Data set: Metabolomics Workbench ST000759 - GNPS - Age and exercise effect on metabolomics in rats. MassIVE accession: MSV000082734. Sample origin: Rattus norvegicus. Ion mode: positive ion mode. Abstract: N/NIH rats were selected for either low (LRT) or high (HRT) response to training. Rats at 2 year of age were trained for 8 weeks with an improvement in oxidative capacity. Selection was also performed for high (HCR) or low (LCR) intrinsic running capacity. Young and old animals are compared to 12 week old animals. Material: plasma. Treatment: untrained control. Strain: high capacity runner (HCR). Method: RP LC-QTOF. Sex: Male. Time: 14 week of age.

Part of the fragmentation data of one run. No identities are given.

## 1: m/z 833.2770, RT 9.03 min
147.0633:4 207.0311:5 221.0837:22 222.0845:8 266.9996:8 281.0515:33 282.0522:18 295.1024:4 341.0184:11 342.0176:9 355.0701:100 356.0703:85 415.0369:10 416.0381:11 429.0870:15 430.0893:16 503.1088:12 504.1098:17 577.1333:4 578.1282:10 816.2043:6

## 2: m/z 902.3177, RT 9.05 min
59.0642:2 88.1130:39 184.0709:2 575.4838:2 575.5096:6 575.5334:3 601.4639:7 605.4925:6 629.4834:7 629.5030:4 680.6240:7 686.6318:3 689.5734:3 718.6708:2 771.5904:3 804.5667:3 815.6180:6 842.4923:8 842.5783:3 843.6246:14 867.7451:16 872.1619:2 885.3793:4 885.6649:2 885.7291:5 885.7595:3 899.8176:2 902.3084:100

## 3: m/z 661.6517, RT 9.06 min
293.1974:2 346.3348:5 360.3526:7 379.3324:1 626.6141:100 644.6187:2 644.6350:1 661.6597:13

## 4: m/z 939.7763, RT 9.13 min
575.5095:2 576.5088:4 577.5165:2 578.5226:2 592.5053:1 593.4998:1 600.4996:1 601.5112:1 602.5208:1 604.5364:1 616.5007:1 617.5069:1 618.5156:1 621.4907:1 623.5103:1 624.4994:1 626.5235:1 642.5164:1 647.5089:1 648.5089:1 852.6033:2 879.5689:1 879.6466:1 904.7466:15 921.7583:1 922.7282:1 922.7626:3 939.7667:100

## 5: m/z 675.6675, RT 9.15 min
360.3521:38 640.6282:100 658.6409:4 675.6656:11

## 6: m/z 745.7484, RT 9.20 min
88.0763:2 88.1130:64 743.3736:1 745.7438:100

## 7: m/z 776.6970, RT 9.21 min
88.1125:14 102.0900:1 118.0859:1 118.9716:1 132.1373:1 133.0875:1 184.0726:3 360.3476:4 369.3525:1 505.4070:1 549.4865:1 577.5179:3 577.5485:1 591.3527:4 591.4025:1 640.6290:42 658.6377:3 675.6655:14 680.5883:1 680.6166:2 680.6420:1 682.6409:1 716.5699:7 758.5547:1 759.5338:2 759.6330:1 759.7225:6 776.6898:100

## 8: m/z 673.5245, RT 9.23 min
358.3372:16 369.3527:4 370.3593:6 371.3560:4 468.3699:1 636.6055:2 638.6160:100 639.6224:1 640.6247:4 656.6323:3 673.5179:4

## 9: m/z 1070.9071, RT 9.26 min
413.2654:82 663.4495:3 678.4674:1 679.6343:1 679.6822:1 680.4702:1 680.6197:96 761.5283:1 1070.8978:100

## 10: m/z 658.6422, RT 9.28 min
360.3523:16 369.3518:1 640.6306:100 658.6446:13

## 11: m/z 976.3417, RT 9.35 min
88.1127:20 911.4896:1 976.3339:100

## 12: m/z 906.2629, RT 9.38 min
147.0663:1 207.0322:1 221.0832:3 267.0006:1 281.0515:4 295.1035:1 341.0190:5 355.0703:12 369.1223:1 400.9851:1 415.0353:1 429.0889:16 489.0575:1 503.1083:1 577.1318:1 651.1512:1 889.2290:1 906.2607:100

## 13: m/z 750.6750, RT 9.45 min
88.1128:25 449.3623:1 451.3760:2 453.3896:3 477.4011:2 491.4073:1 493.4215:1 535.4716:1 549.4974:1 563.4977:1 575.5052:2 603.5316:1 603.5564:1 715.5910:2 715.6625:1 733.6349:2 733.7642:1 750.6752:100

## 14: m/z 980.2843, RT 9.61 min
147.0648:1 207.0312:1 221.0838:4 266.9980:1 281.0512:9 295.1029:2 341.0182:4 355.0704:9 369.1218:1 415.0369:2 429.0893:14 503.1090:11 963.2545:2 963.7285:2 980.2798:100

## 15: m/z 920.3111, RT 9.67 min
147.0651:1 207.0320:9 221.0848:15 281.0457:4 281.0648:2 295.0995:7 295.1147:1 369.1243:13 573.4803:2 576.5121:3 601.4958:4 601.5383:2 603.5352:5 604.5347:3 618.5114:2 619.5184:3 620.5277:3 622.4843:4 623.5060:2 860.5468:2 860.6407:10 871.6795:9 871.7003:1 884.7448:6 885.7851:7 902.7049:1 903.2887:7 920.3087:100

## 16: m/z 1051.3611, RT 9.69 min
88.1124:14 871.6926:2 989.0729:3 991.4570:2 991.6335:1 998.6462:2 1047.9811:2 1051.3575:100

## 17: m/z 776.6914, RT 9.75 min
88.0766:1 88.1125:18 133.0805:1 177.1114:1 184.0733:1 446.2261:1 591.3518:3 656.8551:1 716.4664:3 732.5811:1 741.6617:1 759.5569:1 759.6201:1 776.6877:100

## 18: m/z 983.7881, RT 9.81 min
59.0629:3 323.1959:1 325.2063:1 636.5125:1 637.4975:1 639.4979:1 650.5196:1 670.4951:1 898.6994:38 900.7195:1 901.7196:8 920.6116:1 923.5521:1 923.7065:12 923.7696:1 924.6736:1 925.6942:2 925.7214:6 939.7116:3 965.9492:1 966.7388:5 966.7906:1 983.7885:100

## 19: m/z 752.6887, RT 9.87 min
88.1124:22 89.1179:1 219.1766:1 313.2684:1 313.2846:1 339.2859:1 361.2745:1 367.3229:1 369.3418:2 425.3956:2 451.4082:1 451.4375:1 479.4461:3 481.4194:1 483.3693:2 665.5682:3 717.6751:15 717.7161:2 735.4576:1 750.1270:4 752.6946:100

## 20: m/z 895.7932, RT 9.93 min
201.1632:4 267.2100:5 285.2216:7 313.2736:7 337.2743:7 338.2776:4 547.4727:9 548.4752:13 549.4874:5 550.4913:8 573.4879:26 574.4917:47 575.5039:60 576.5066:100 595.4720:6 596.4760:11 597.4883:18 598.4916:39 600.5062:8 602.5224:7 621.4884:13 622.4922:31 623.5030:9 624.5074:22 650.5224:11 860.7213:7 878.7322:69 892.9022:4

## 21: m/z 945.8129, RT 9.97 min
201.1633:5 203.1799:6 269.2264:6 285.2227:5 287.2368:7 313.2727:6 337.2733:5 339.2903:22 340.2942:11 597.4887:5 598.4915:9 599.5032:29 600.5065:44 622.4910:7 623.5046:52 624.5083:94 625.5193:53 626.5237:100 645.4892:10 646.4937:20 647.5045:5 648.5078:11 649.5172:6 650.5228:10 671.5002:4 672.5077:11 910.7427:7 928.7498:64

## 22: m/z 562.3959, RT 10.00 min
88.1133:44 102.1249:2 482.4080:7 562.4011:100

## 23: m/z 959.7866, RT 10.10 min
264.2701:1 265.2654:1 311.2518:1 340.2869:1 600.5068:1 611.5031:1 612.4980:1 613.5168:3 614.5201:5 626.5226:1 636.5035:1 637.4822:1 637.5310:1 638.5115:2 639.5383:1 649.5263:1 650.5156:2 660.4927:1 672.5142:2 700.5439:1 877.7249:9 899.7446:1 901.7269:16 917.7038:1 924.8045:1 941.8517:7 942.7659:4 959.7902:100

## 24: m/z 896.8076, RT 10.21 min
131.0862:1 173.1326:1 201.1631:4 227.1802:1 239.2379:4 265.2527:2 267.2115:5 269.2260:2 285.2220:7 287.2370:2 293.2269:4 311.2375:7 313.2745:13 339.2905:7 367.2813:1 549.4874:12 551.5036:100 575.5042:23 577.5189:98 595.4771:1 597.4895:24 599.5034:6 623.5034:75 625.5178:3 651.5368:1 861.7308:3 879.7448:40 893.9088:4

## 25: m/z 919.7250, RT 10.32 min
88.1130:100 89.1157:12 613.8906:25 614.8954:52 615.9009:3 853.7285:2 916.9201:3 919.7159:11

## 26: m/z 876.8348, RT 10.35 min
239.2369:1 245.2268:1 246.2299:1 263.2372:3 264.2400:3 265.2511:2 266.2560:2 313.2733:1 314.2771:2 339.2886:1 340.2935:1 550.4892:1 575.5040:33 576.5070:85 577.5109:100 578.5219:73 579.5250:75 601.5196:25 602.5231:79 603.5260:92 604.5386:13 605.5416:16 841.7561:5 859.7675:31 873.9947:4

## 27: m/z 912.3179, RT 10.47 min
203.1786:1 565.5142:2 577.5079:2 579.5340:2 589.5237:2 591.5352:9 593.5598:1 606.8412:1 607.8536:17 608.8604:20 609.8661:18 610.8752:14 611.5127:1 611.8759:9 612.8840:4 613.5258:2 613.8958:2 614.8984:1 625.5176:2 625.5453:1 639.5411:2 841.7116:2 894.8428:1 895.7747:2 912.3155:100

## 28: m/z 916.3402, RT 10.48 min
610.8731:3 611.8789:36 612.8846:34 613.8896:13 614.8914:2 616.5400:1 617.5518:1 618.5505:1 898.7980:1 916.3405:100

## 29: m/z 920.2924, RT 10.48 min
88.1126:1 611.8638:2 612.8845:2 613.8939:28 614.8944:71 615.8978:100 616.8909:3 903.3332:1 920.2842:31

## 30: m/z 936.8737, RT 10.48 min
264.2685:11 282.2801:2 602.6232:1 614.6241:7 632.6340:100 936.8735:26

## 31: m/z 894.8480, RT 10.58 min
59.0642:1 88.1121:14 184.0729:1 467.3745:1 549.5128:1 551.4958:3 552.5063:1 575.5159:3 576.4863:1 577.5074:4 578.5028:1 578.5234:4 589.5234:1 594.5374:1 597.4783:2 637.5038:2 807.5967:2 811.6047:1 829.6391:1 829.6607:9 834.7738:1 847.6894:3 859.7121:8 877.7249:2 877.7759:2 891.9857:2 894.8387:100

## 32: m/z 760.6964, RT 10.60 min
88.0757:5 88.1127:72 125.0021:3 184.0721:100 185.0751:13 186.0863:3 358.1662:4 760.6909:79

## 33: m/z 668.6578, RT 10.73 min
135.1161:2 147.1161:3 148.1194:2 149.1316:1 161.1319:3 162.1357:2 175.1482:2 176.1516:1 189.1632:1 203.1793:1 233.2264:1 234.2294:1 243.2103:2 244.2127:2 245.2203:1 258.2303:1 259.2413:1 260.2447:1 287.2732:1 288.2762:1 369.3523:47 370.3553:100 371.3592:77 651.6019:1

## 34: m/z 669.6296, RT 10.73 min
135.1167:2 136.1201:1 147.1168:2 148.1196:1 149.1304:2 161.1335:3 162.1347:2 175.1501:1 176.1505:2 203.1772:1 216.1828:1 230.1975:1 234.2316:1 243.2107:1 244.2148:3 245.2170:2 258.2296:1 259.2389:2 260.2453:1 288.2780:1 369.3523:25 370.1900:1 370.3548:83 371.3591:100 372.3619:46 669.6298:69

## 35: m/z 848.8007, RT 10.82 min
263.2363:1 547.5071:2 549.4911:3 549.5209:10 551.5410:91 561.5262:11 563.5230:1 563.5508:1 575.5257:66 577.5214:3 577.5484:2 589.5275:4 589.5637:2 591.5632:1 603.5294:2 603.5642:1 761.5919:1 831.7813:11 848.7963:100

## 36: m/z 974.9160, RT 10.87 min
88.1128:8 100.1136:1 579.5132:1 871.7825:1 872.7767:3 873.7813:18 889.7458:1 956.9433:4 974.9104:100

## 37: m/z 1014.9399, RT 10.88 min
88.1145:3 100.1105:1 102.1280:5 166.0904:2 580.5286:1 645.4684:1 657.4864:1 658.4784:1 687.6127:1 856.7961:1 866.8304:1 871.7750:18 872.7733:7 954.7833:1 997.8369:1 1014.9296:100

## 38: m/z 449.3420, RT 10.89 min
59.0626:100 88.1098:7 88.1181:7 102.1266:39 387.0820:10

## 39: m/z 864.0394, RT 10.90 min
535.5137:2 536.5112:3 561.5248:12 562.5277:31 563.5390:53 564.5438:100 565.5550:33 566.5583:65 575.5014:2 576.5101:2 577.5239:3 578.5184:7 589.5544:14 590.5598:30 591.5743:1 592.5750:3 603.5287:6 603.5513:2 604.5409:19 606.5585:2 846.8035:25

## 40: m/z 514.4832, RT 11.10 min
83.0855:1 88.1135:100 100.1145:4 102.1284:9 116.1419:6 119.0830:5 133.0867:3 133.0967:1 134.0894:2 177.1238:3 196.1281:3 327.2097:3 328.2026:4 328.2202:2 329.2141:11 413.2534:3 413.2691:7 415.2254:3 415.2498:2 479.4623:1 496.3861:2 497.3410:1 497.3709:8 514.4803:90

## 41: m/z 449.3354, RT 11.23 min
59.0620:100 88.1119:12 89.1106:2 100.1118:2 102.1295:14 149.0251:2 322.1841:2 329.0684:2 344.9847:2 350.3401:4 362.1856:2 366.1463:2 366.1803:9 368.3386:2 414.2754:2

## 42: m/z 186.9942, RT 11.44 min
54.9433:1 60.0824:3 67.9351:2 74.0934:2 79.0507:1 85.9452:7 88.0192:3 98.9742:1 102.0891:2 102.1267:2 103.0495:3 104.9924:100 105.0258:2 114.0696:1 127.0915:5 127.9546:35 128.0885:4 145.0974:26 169.0849:3 169.9662:45 170.0546:1 170.0730:5 170.0914:1 186.9963:56

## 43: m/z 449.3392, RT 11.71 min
59.0628:47 88.1120:2 102.1275:4 301.0563:1 328.9847:1 337.1527:1 345.1585:1 348.2386:1 350.3370:1 364.1835:1 366.1889:1 366.2146:1 387.0825:1 388.9799:1 389.0234:1 389.2211:1 391.1937:1 391.3682:1 396.2839:1 414.3034:1 432.1953:1 432.3261:1 449.3417:100

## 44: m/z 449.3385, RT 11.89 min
59.0626:42 88.1122:2 89.1173:1 102.1276:3 283.1389:1 345.2085:1 350.3441:2 362.2295:1 364.1197:1 364.1998:1 366.2111:1 367.1238:1 389.0306:1 389.1832:1 389.2338:1 449.3427:100

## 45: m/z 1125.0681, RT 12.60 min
601.5204:2 629.5485:3 657.5824:1 685.6150:1 713.6437:12 741.6747:2 769.7020:1 797.7356:4 802.7725:1 803.7819:1 825.7711:2 827.7875:11 1108.0297:4 1125.0533:100

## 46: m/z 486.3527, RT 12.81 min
59.0623:2 88.1130:37 102.1259:2 105.0281:1 129.0520:1 132.1397:1 269.1068:1 399.2511:5 413.2729:1 426.0264:1 426.0584:1 426.1881:2 469.3630:1 469.4135:2 486.3565:100

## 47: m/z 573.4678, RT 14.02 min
59.0628:17 88.1121:2 102.1294:1 356.2880:2 384.3165:2 412.3538:3 413.2664:2 415.2757:3 453.1883:4 513.1738:3 513.2073:2 513.2399:4 538.3414:2 538.4781:1 538.4956:3 556.4129:1 556.4302:2 573.4684:100

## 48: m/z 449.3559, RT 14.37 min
59.0627:100 88.1128:2 102.1281:4 350.3437:1 387.0848:1

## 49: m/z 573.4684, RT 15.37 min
59.0624:15 88.1125:2 356.2896:1 412.3608:1 413.2685:1 415.2680:2 415.2833:1 453.1820:1 453.1990:2 513.1754:1 513.2084:4 513.2679:1 538.4897:1 538.5051:1 555.3448:1 556.4337:2 573.4687:100

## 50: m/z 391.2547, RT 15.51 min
57.0724:2 71.0870:3 113.1328:2 121.0281:2 149.0231:100 167.0337:13 261.1490:2 279.1597:8

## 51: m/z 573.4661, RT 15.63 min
59.0627:18 88.1127:2 355.2855:2 356.2815:2 413.2676:2 415.2798:1 440.3782:1 453.1868:4 513.1523:2 513.2080:5 513.2738:1 538.3385:1 538.4875:2 538.5124:1 556.4149:2 573.4677:100
